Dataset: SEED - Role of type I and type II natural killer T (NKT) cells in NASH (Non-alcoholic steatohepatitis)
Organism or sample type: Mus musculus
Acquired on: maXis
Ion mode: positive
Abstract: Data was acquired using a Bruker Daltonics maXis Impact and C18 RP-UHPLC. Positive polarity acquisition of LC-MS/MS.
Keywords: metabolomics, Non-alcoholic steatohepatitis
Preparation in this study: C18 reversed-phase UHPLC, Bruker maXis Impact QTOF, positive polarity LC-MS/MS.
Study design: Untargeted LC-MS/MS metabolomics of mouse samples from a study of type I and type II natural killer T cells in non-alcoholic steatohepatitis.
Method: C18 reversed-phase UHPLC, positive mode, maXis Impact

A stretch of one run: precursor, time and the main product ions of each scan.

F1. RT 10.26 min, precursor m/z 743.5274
{"data": [[737.5027, 86], [679.4566, 52], [612.4230, 38], [583.3905, 46], [563.3819, 68], [554.3738, 47], [525.3582, 72], [505.3336, 92], [496.8377, 41], [496.3275, 91], [467.8104, 50], [467.3041, 100], [447.2957, 63], [438.7784, 45], [438.2863, 74], [409.2686, 85], [408.2650, 49], [389.2518, 81], [380.2495, 55], [371.2461, 37], [313.2011, 48], [244.1722, 39], [233.1761, 40], [226.9545, 79], [175.1324, 72], [129.9876, 36], [117.0929, 67], [90.9779, 39]]}

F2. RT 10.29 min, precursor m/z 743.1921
{"data": [[741.4763, 40], [737.4992, 47], [680.4706, 23], [679.4619, 41], [621.4157, 44], [612.4229, 24], [583.3981, 31], [564.3825, 22], [563.3756, 26], [554.8865, 22], [554.3791, 33], [525.3642, 36], [506.3264, 22], [505.3365, 63], [496.8297, 28], [496.3304, 86], [467.8315, 40], [467.3042, 100], [447.2926, 33], [438.7945, 33], [438.2907, 34], [409.2578, 30], [389.2506, 34], [380.2510, 28], [351.2325, 40], [233.1715, 40], [226.9481, 50], [216.9252, 27], [186.1243, 36], [175.1317, 33], [158.9607, 21], [117.0915, 44], [87.0468, 43]]}

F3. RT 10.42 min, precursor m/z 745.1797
{"data": [[745.1818, 100], [738.5026, 3], [737.5154, 4], [679.4607, 3], [621.4163, 4], [612.4235, 4], [583.3883, 4], [563.3708, 4], [554.8711, 3], [554.3759, 5], [525.3494, 4], [506.3449, 2], [505.3314, 4], [496.8351, 4], [496.3253, 8], [467.8196, 3], [467.3108, 7], [447.2911, 6], [438.7871, 4], [438.2918, 6], [409.7700, 3], [409.2645, 8], [389.2517, 4], [380.7451, 3], [380.2484, 3], [371.2459, 4], [351.2297, 4], [313.1985, 3], [233.1752, 4], [226.9477, 2], [186.1260, 3], [175.1308, 3], [157.1045, 2], [117.0921, 3], [115.0761, 2], [99.0810, 5]]}

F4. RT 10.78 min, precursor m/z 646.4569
{"data": [[505.3397, 39], [438.2788, 48], [380.2506, 40], [371.2436, 68], [306.8932, 46], [233.1782, 68], [226.9513, 93], [158.9662, 100], [117.0919, 72], [90.9768, 65]]}

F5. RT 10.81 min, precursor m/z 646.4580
{"data": [[621.4181, 53], [496.3331, 57], [447.2856, 90], [438.7894, 53], [409.2712, 87], [389.2458, 60], [313.2030, 69], [233.1752, 72], [226.9529, 100], [216.9249, 94], [158.9628, 77], [87.0459, 58]]}

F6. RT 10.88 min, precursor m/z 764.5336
{"data": [[764.5291, 100], [737.5089, 7], [661.4493, 3], [622.4246, 3], [621.4115, 4], [603.4057, 4], [563.3756, 4], [554.3813, 4], [525.3477, 6], [505.3283, 4], [496.8369, 4], [496.3243, 7], [467.8114, 9], [467.3076, 6], [447.2911, 4], [438.2866, 6], [409.2671, 8], [389.2546, 6], [380.2495, 3], [313.1994, 5], [226.9515, 31], [218.9198, 4], [216.9218, 6], [215.1480, 5], [158.9644, 6], [117.0923, 4], [99.0801, 3]]}

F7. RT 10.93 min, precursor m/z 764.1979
{"data": [[764.1943, 100], [762.5060, 5], [761.9486, 3], [737.5040, 5], [719.4816, 3], [679.4607, 6], [583.8883, 5], [583.3892, 6], [563.3719, 5], [554.3754, 6], [553.8744, 3], [525.3489, 6], [496.3327, 10], [467.3157, 6], [447.2897, 4], [438.2851, 11], [420.8839, 4], [409.7647, 4], [409.2632, 7], [389.2525, 4], [380.7444, 5], [380.2453, 8], [226.9519, 33], [218.9218, 6], [216.9202, 7], [158.9639, 13], [90.9796, 6]]}

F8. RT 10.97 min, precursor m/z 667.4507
{"data": [[667.4529, 100], [651.4296, 7], [648.4382, 8], [362.9247, 6], [226.9507, 53], [162.9988, 7], [158.9641, 54], [90.9789, 8], [87.0460, 20]]}

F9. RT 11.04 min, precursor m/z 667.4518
{"data": [[667.4555, 100], [664.4326, 4], [621.4191, 3], [505.3380, 4], [467.3082, 4], [447.2795, 4], [409.2735, 4], [389.2450, 4], [380.7508, 4], [380.2412, 4], [331.2095, 4], [294.9395, 3], [226.9522, 41], [175.0299, 3], [162.9985, 4], [158.9640, 16], [90.9769, 7], [87.0442, 5]]}

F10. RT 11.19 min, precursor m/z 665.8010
{"data": [[663.4380, 8], [621.4257, 7], [563.3859, 11], [505.3282, 8], [438.7934, 8], [438.2893, 9], [409.2689, 10], [362.9280, 9], [351.2234, 7], [294.9372, 6], [226.9521, 100], [175.1340, 7], [158.9645, 67], [90.9776, 23]]}

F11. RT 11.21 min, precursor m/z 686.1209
{"data": [[686.1204, 100], [226.9516, 21], [176.0676, 8], [163.0045, 6], [158.9650, 25], [87.0460, 13]]}

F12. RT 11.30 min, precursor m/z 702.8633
{"data": [[699.4653, 5], [430.9124, 6], [362.9250, 10], [298.9693, 5], [294.9398, 10], [227.9557, 8], [226.9508, 100], [158.9631, 20], [90.9785, 6]]}

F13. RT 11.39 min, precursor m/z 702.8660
{"data": [[699.4533, 13], [430.9107, 8], [362.9229, 21], [355.0673, 6], [298.9768, 8], [226.9517, 100], [158.9638, 41], [90.9785, 9]]}

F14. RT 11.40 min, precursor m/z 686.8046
{"data": [[686.8019, 100], [671.1085, 3], [563.3741, 3], [505.3373, 4], [496.3224, 3], [467.3130, 4], [447.2948, 8], [438.2952, 5], [409.2666, 4], [389.2517, 7], [351.2334, 4], [243.9403, 5], [226.9516, 6], [175.1336, 3], [158.9661, 6], [117.0914, 5], [90.9791, 6]]}

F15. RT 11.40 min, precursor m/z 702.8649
{"data": [[362.9253, 10], [298.9710, 5], [294.9354, 12], [227.9545, 5], [226.9503, 100], [158.9651, 28], [90.9782, 10], [87.0465, 4]]}

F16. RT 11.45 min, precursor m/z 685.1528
{"data": [[683.4427, 34], [679.4579, 67], [621.4139, 42], [563.3690, 38], [525.8536, 33], [505.3279, 48], [496.3266, 32], [467.3058, 43], [447.2993, 32], [438.2852, 52], [409.2701, 46], [389.2531, 40], [313.1966, 33], [226.9457, 58], [216.9217, 40], [215.1402, 35], [175.9536, 35], [175.1310, 38], [175.0337, 41], [158.9644, 100], [87.0475, 42]]}

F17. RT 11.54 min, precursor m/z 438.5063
{"data": [[438.5029, 100], [162.9981, 6], [90.9769, 8]]}

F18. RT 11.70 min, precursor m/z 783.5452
{"data": [[783.5414, 100], [737.5076, 9], [583.8870, 5], [554.3810, 4], [496.8407, 6], [496.3280, 8], [467.8178, 6], [467.3130, 6], [447.2899, 11], [438.7882, 6], [438.2856, 13], [409.2665, 5], [389.2545, 8], [380.7492, 7], [380.2462, 9], [244.1653, 6], [243.9390, 9], [226.9518, 37], [186.1236, 5], [158.9646, 7], [117.0905, 6], [99.0824, 8], [87.0437, 5]]}

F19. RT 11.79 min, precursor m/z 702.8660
{"data": [[699.9767, 6], [698.9626, 3], [679.4604, 5], [496.3297, 4], [447.2961, 4], [430.9082, 7], [409.2693, 6], [380.2481, 3], [362.9258, 14], [294.9398, 7], [227.9581, 5], [226.9518, 100], [175.1330, 4], [161.0158, 4], [158.9642, 30], [90.9768, 5]]}

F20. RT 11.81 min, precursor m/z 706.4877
{"data": [[706.4847, 100], [704.9728, 4], [704.4847, 4], [680.4791, 2], [679.4673, 3], [621.4213, 4], [505.3271, 3], [438.2932, 3], [409.7698, 3], [409.2674, 6], [389.2502, 3], [371.2364, 2], [362.9273, 7], [351.2234, 3], [294.9414, 4], [228.8165, 3], [227.9571, 4], [226.9508, 46], [162.9996, 3], [158.9637, 15], [117.0919, 4], [90.9804, 3]]}

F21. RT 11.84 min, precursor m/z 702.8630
{"data": [[700.4620, 4], [700.2316, 4], [699.4637, 6], [679.4609, 4], [583.3890, 4], [496.3267, 4], [467.8132, 5], [447.2979, 4], [438.2789, 5], [430.9149, 5], [409.2672, 4], [389.2531, 5], [362.9255, 15], [351.2276, 5], [298.9745, 4], [294.9382, 5], [230.9871, 4], [226.9518, 100], [186.1256, 4], [162.9943, 5], [158.9641, 28], [90.9776, 6]]}

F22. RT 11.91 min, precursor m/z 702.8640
{"data": [[699.4589, 5], [669.4393, 4], [563.3791, 4], [438.7931, 3], [438.2863, 7], [430.9182, 4], [409.2617, 5], [380.2453, 4], [362.9256, 11], [298.9711, 4], [294.9392, 7], [230.9860, 4], [227.9535, 3], [226.9518, 100], [158.9635, 25], [117.0911, 5], [90.9778, 13]]}

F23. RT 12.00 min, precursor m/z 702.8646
{"data": [[699.9579, 4], [699.4556, 10], [496.3414, 3], [467.3106, 3], [362.9292, 9], [355.0738, 3], [298.9760, 7], [294.9400, 6], [230.9858, 3], [226.9516, 100], [158.9645, 27], [90.9784, 12]]}

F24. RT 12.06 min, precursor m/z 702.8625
{"data": [[699.4550, 6], [496.3248, 4], [430.9115, 4], [362.9278, 14], [298.9714, 6], [294.9337, 8], [227.9558, 6], [226.9510, 100], [158.9639, 20], [90.9782, 11]]}
